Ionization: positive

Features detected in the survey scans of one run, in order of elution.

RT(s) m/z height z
823 165.997 1.7e1 -
823 839.570 1.2e1 -
823 448.249 1.4e1 -
824 340.355 2.4e1 -
824 142.992 2.1e1 -
824 241.883 2.0e1 -
824 138.980 1.6e1 -
824 125.968 1.2e1 -
824 139.026 8.0e0 -
824 113.964 2.3e1 -
824 242.884 6.1e0 -
825 115.965 3.7e1 -
825 422.369 1.6e1 -
825 834.597 1.1e1 -
825 124.964 7.1e0 -
826 336.317 2.8e1 -
827 111.518 4.8e1 -
827 141.984 4.5e1 -
827 113.968 2.6e1 -
827 795.531 1.2e1 -
828 138.971 1.5e1 -
828 313.906 1.0e1 -
828 245.880 2.0e1 -
828 746.544 1.6e1 -
829 100.011 1.5e1 -
829 160.980 9.1e0 -
829 158.967 2.3e1 -
829 284.912 2.1e1 -
830 145.959 2.4e1 -
830 422.388 1.5e1 -
830 153.964 1.0e1 -
830 125.968 1.3e1 -
830 140.959 1.0e1 -
831 113.015 3.9e1 -
831 790.566 1.7e1 -
831 702.517 1.1e1 -
832 578.574 6.1e0 -
832 274.884 5.1e0 -
832 188.978 8.1e0 -
832 101.968 5.2e0 -
833 101.074 1.9e1 -
833 100.013 1.7e1 -
833 791.567 5.1e0 -
833 571.448 8.6e0 -
834 241.885 2.1e1 -
834 408.367 1.6e1 -
834 102.505 6.1e0 -
834 172.985 5.1e0 -
835 117.962 1.6e1 -
835 564.544 6.1e0 -
835 142.989 2.2e1 -
835 112.963 9.1e0 -
835 336.319 6.1e0 -
836 141.983 3.8e1 -
836 165.988 1.6e1 -
836 401.277 9.1e0 -
837 182.963 3.4e1 -
837 102.126 8.6e0 -
837 746.567 1.2e1 -
838 245.885 2.4e1 -
838 452.405 1.3e1 -
838 215.886 7.8e0 -
839 113.016 3.7e1 -
839 101.509 1.2e1 -
839 102.507 6.1e0 -
840 241.887 2.6e1 -
840 109.520 7.1e0 -
840 245.881 2.4e1 -
841 550.521 6.1e0 -
841 243.889 4.9e1 -
841 570.446 1.3e1 -
842 112.517 3.7e1 -
842 100.010 1.8e1 -
842 286.902 1.3e1 -
842 568.573 6.8e0 -
842 195.997 6.1e0 -
843 144.987 2.0e1 -
844 140.997 4.7e1 -
844 101.072 2.5e1 -
844 608.584 7.1e0 -
845 142.994 2.0e1 -
845 125.972 1.1e1 -
845 340.370 9.1e0 -
845 145.949 2.0e1 -
845 482.415 1.7e1 -
845 422.383 1.2e1 -
845 540.532 8.1e0 -
846 186.982 3.1e1 -
846 263.239 1.9e1 -
846 158.961 1.8e1 -
846 140.998 4.6e1 -
846 790.582 1.3e1 -
846 452.400 1.3e1 -
846 751.512 1.3e1 -
846 394.342 6.1e0 -
847 100.961 9.7e0 -
847 101.505 1.6e1 -
847 378.347 9.1e0 -
847 101.968 7.2e0 -
848 182.967 3.7e1 -
848 128.953 9.1e0 -
848 484.367 7.1e0 -
848 160.981 5.2e0 -
848 102.092 5.1e0 -
849 730.571 1.0e1 -
849 579.538 7.1e0 -
849 142.986 1.8e1 -
849 117.960 1.2e1 -
849 156.993 1.1e1 -
849 494.464 5.1e0 -
850 337.144 1.8e1 -
851 335.154 2.6e1 -
851 101.507 1.6e1 -
851 927.224 7.1e0 -
851 703.525 6.1e0 -
851 125.966 9.1e0 -
851 153.962 8.0e0 -
851 149.022 5.1e0 -
852 408.372 1.0e1 -
852 453.398 6.1e0 -
853 746.558 1.3e1 -
853 608.599 8.1e0 -
853 282.907 6.1e0 -
854 223.988 2.5e1 -
854 663.444 1.1e1 -
854 112.093 6.6e0 -
854 532.388 1.3e1 -
854 571.467 9.1e0 -
855 142.992 1.8e1 -
855 101.009 1.2e1 -
855 578.564 1.0e1 -
855 480.454 9.1e0 -
855 417.254 9.1e0 -
855 158.967 1.7e1 -
855 156.994 1.2e1 -
856 663.480 7.1e0 -
857 102.092 8.1e0 -
857 153.956 5.1e0 -
857 487.352 1.1e1 -
857 117.967 8.1e0 -
857 571.478 6.1e0 -
858 114.015 1.2e1 -
858 639.159 9.1e0 -
858 457.349 7.1e0 -
858 138.975 1.4e1 -
858 352.323 1.0e1 -
858 540.430 9.1e0 -
858 109.518 5.1e0 -
859 263.245 1.8e1 -
859 790.598 5.1e0 -
859 501.354 5.1e0 -
859 145.956 3.0e1 -
859 182.185 8.1e0 -
860 337.275 1.4e1 -
860 114.018 1.3e1 -
860 117.957 8.4e0 -
861 101.071 2.4e1 -
861 284.906 2.2e1 -
861 378.355 7.1e0 -
861 223.992 2.4e1 -
861 380.345 1.2e1 -
861 618.594 1.0e1 -
861 550.534 8.7e0 -
861 147.953 7.7e0 -
861 338.348 7.1e0 -
861 484.494 5.1e0 -
862 634.623 1.2e1 -
862 596.620 1.0e1 -
862 103.961 6.1e0 -
862 113.514 7.1e0 -
863 112.519 3.2e1 -
863 552.547 9.1e0 -
863 142.992 2.7e1 -
863 110.018 1.9e1 -
864 525.507 5.2e0 -
865 101.510 1.4e1 -
865 604.568 1.0e1 -
865 445.313 9.1e0 -
865 153.963 6.1e0 -
866 182.965 3.7e1 -
866 156.985 8.7e0 -
866 102.127 8.1e0 -
866 241.885 2.2e1 -
866 582.598 9.1e0 -
866 618.600 8.1e0 -
866 423.394 7.1e0 -
866 512.402 6.1e0 -
867 165.990 2.1e1 -
867 452.399 1.8e1 -
867 186.982 3.5e1 -
868 142.985 1.9e1 -
868 125.972 1.1e1 -
868 101.010 1.0e1 -
868 115.966 3.0e1 -
868 537.525 7.1e0 -
869 636.637 1.1e1 -
869 662.637 1.0e1 -
869 620.639 8.6e0 -
869 128.954 5.2e0 -
869 156.997 1.3e1 -
869 464.426 7.1e0 -
870 138.985 1.1e1 -
870 182.192 1.1e1 -
870 113.519 7.0e0 -
870 293.897 6.1e0 -
871 114.011 1.0e1 -
871 582.593 8.1e0 -
871 102.091 8.1e0 -
871 270.099 4.5e1 -
871 367.184 2.7e1 -
872 141.983 4.1e1 -
872 100.011 2.3e1 -
872 467.278 1.8e1 -
872 286.910 1.6e1 -
872 156.991 1.4e1 -
872 187.979 8.1e0 -
872 672.639 6.1e0 -
872 554.576 9.6e0 -
873 466.263 4.2e1 -
873 245.878 2.3e1 -
873 112.089 1.2e1 -
873 583.585 5.4e0 -
873 110.018 1.8e1 -
873 538.531 1.7e1 -
873 620.595 1.5e1 -
873 685.122 1.5e1 -
873 457.361 6.1e0 -
874 578.554 1.5e1 -
874 594.590 1.2e1 -
874 532.479 1.1e1 -
874 443.336 9.3e0 -
874 158.958 1.3e1 -
875 165.985 1.8e1 -
875 548.507 1.2e1 -
875 640.121 8.6e0 -
875 927.228 1.3e1 -
875 608.611 1.2e1 -
875 436.388 7.1e0 -
876 302.974 1.1e1 -
876 753.442 5.6e0 -
876 115.967 3.0e1 -
876 101.009 1.2e1 -
877 506.255 2.7e1 -
877 580.571 1.5e1 -
877 338.340 1.1e1 -
877 185.987 1.0e1 -
877 160.982 5.1e0 -
877 241.890 2.0e1 -
877 578.570 1.3e1 -
877 408.368 7.6e0 -
877 663.656 6.1e0 -
878 506.458 1.3e1 -
878 715.194 1.3e1 -
878 125.972 7.1e0 -
878 284.914 2.9e1 -
878 554.454 9.1e0 -
879 115.962 2.2e1 -
879 290.604 2.1e1 -
879 965.526 1.5e1 -
879 158.962 1.4e1 -
879 244.884 1.0e1 -
879 594.579 1.6e1 -
879 622.600 1.4e1 -
879 113.963 1.3e1 -
880 257.264 1.1e1 -
880 662.652 1.0e1 -
880 271.607 9.1e0 -
880 495.456 7.1e0 -
880 540.189 2.7e1 -
880 492.451 2.0e1 -
880 632.610 1.3e1 -
881 578.190 1.5e1 -
881 590.557 1.1e1 -
881 521.227 1.0e1 -
881 660.617 1.0e1 -
881 586.532 8.1e0 -
881 638.297 3.7e1 -
881 312.263 2.2e1 -
881 528.445 1.5e1 -
881 566.555 1.5e1 -
881 380.328 1.1e1 -
882 682.379 1.6e1 -
882 512.407 1.1e1 -
882 438.397 1.0e1 -
882 528.550 6.1e0 -
882 654.329 2.2e1 -
882 574.521 1.3e1 -
883 598.620 1.1e1 -
883 291.605 9.1e0 -
883 443.338 6.1e0 -
883 541.187 3.9e1 -
883 142.986 2.2e1 -
883 137.959 1.0e1 -
883 486.490 7.1e0 -
884 110.019 1.4e1 -
884 753.456 1.3e1 -
884 965.516 1.1e1 -
884 449.250 1.5e1 -
885 483.269 3.4e1 -
885 602.582 1.3e1 -
885 595.571 1.1e1 -
885 543.180 1.0e1 -
885 688.675 8.1e0 -
885 987.496 7.1e0 -
885 508.488 2.0e1 -
885 610.617 1.4e1 -
885 415.308 8.1e0 -
886 541.183 4.1e1 -
886 540.193 2.9e1 -
886 165.990 1.6e1 -
886 680.691 1.2e1 -
886 466.445 1.6e1 -
886 422.371 1.3e1 -
886 246.882 1.1e1 -
887 648.626 1.5e1 -
887 618.595 1.7e1 -
887 114.015 1.3e1 -
887 632.606 1.1e1 -
887 621.590 1.1e1 -
887 689.142 7.1e0 -
887 556.573 6.9e0 -
888 141.960 2.7e1 -
888 632.594 1.5e1 -
888 928.244 8.1e0 -
888 391.286 6.1e0 -
888 141.986 4.9e1 -
888 186.978 4.2e1 -
888 540.199 1.9e1 -
888 596.600 1.4e1 -
888 519.468 9.1e0 -
888 270.602 9.1e0 -
889 245.886 3.4e1 -
889 560.519 1.5e1 -
889 158.964 9.1e0 -
889 290.610 1.7e1 -
889 537.509 1.1e1 -
889 927.225 1.0e1 -
890 576.532 2.0e1 -
890 509.444 1.4e1 -
890 660.633 1.2e1 -
890 186.982 4.3e1 -
890 526.514 1.8e1 -
890 636.660 1.5e1 -
890 607.593 1.0e1 -
891 182.192 1.4e1 -
891 537.173 1.0e1 -
891 702.547 6.1e0 -
891 639.118 1.9e1 -
891 561.497 1.2e1 -
891 287.916 7.1e0 -
892 145.958 3.8e1 -
892 541.188 3.0e1 -
892 608.602 1.6e1 -
892 577.537 1.0e1 -
892 466.407 9.2e0 -
892 142.993 3.0e1 -
892 578.564 2.0e1 -
892 467.276 1.9e1 -
892 588.545 1.8e1 -
892 271.097 1.5e1 -
892 560.507 1.5e1 -
892 149.027 9.1e0 -
892 643.622 7.1e0 -
893 182.960 3.2e1 -
893 564.545 2.3e1 -
893 568.566 2.2e1 -
893 606.581 2.1e1 -
893 538.527 2.3e1 -
894 100.956 1.6e1 -
894 658.626 1.5e1 -
894 103.963 7.1e0 -
895 604.568 2.0e1 -
895 548.521 1.9e1 -
895 582.591 1.8e1 -
895 624.645 1.5e1 -
895 498.492 1.2e1 -
895 607.590 1.0e1 -
895 161.971 8.1e0 -
895 568.579 2.1e1 -
895 628.576 1.6e1 -
895 650.667 1.3e1 -
895 102.129 7.1e0 -
896 630.589 1.6e1 -
896 526.531 1.2e1 -
896 684.645 9.1e0 -
896 592.584 2.4e1 -
896 313.905 2.1e1 -
896 117.960 2.0e1 -
896 558.504 1.1e1 -
897 482.456 2.9e1 -
897 536.515 2.3e1 -
897 304.981 1.0e1 -
897 608.613 2.1e1 -
897 554.564 1.9e1 -
897 563.528 1.7e1 -
897 602.568 1.6e1 -
897 642.609 1.3e1 -
897 672.664 1.0e1 -
897 188.973 8.1e0 -
897 512.402 8.1e0 -
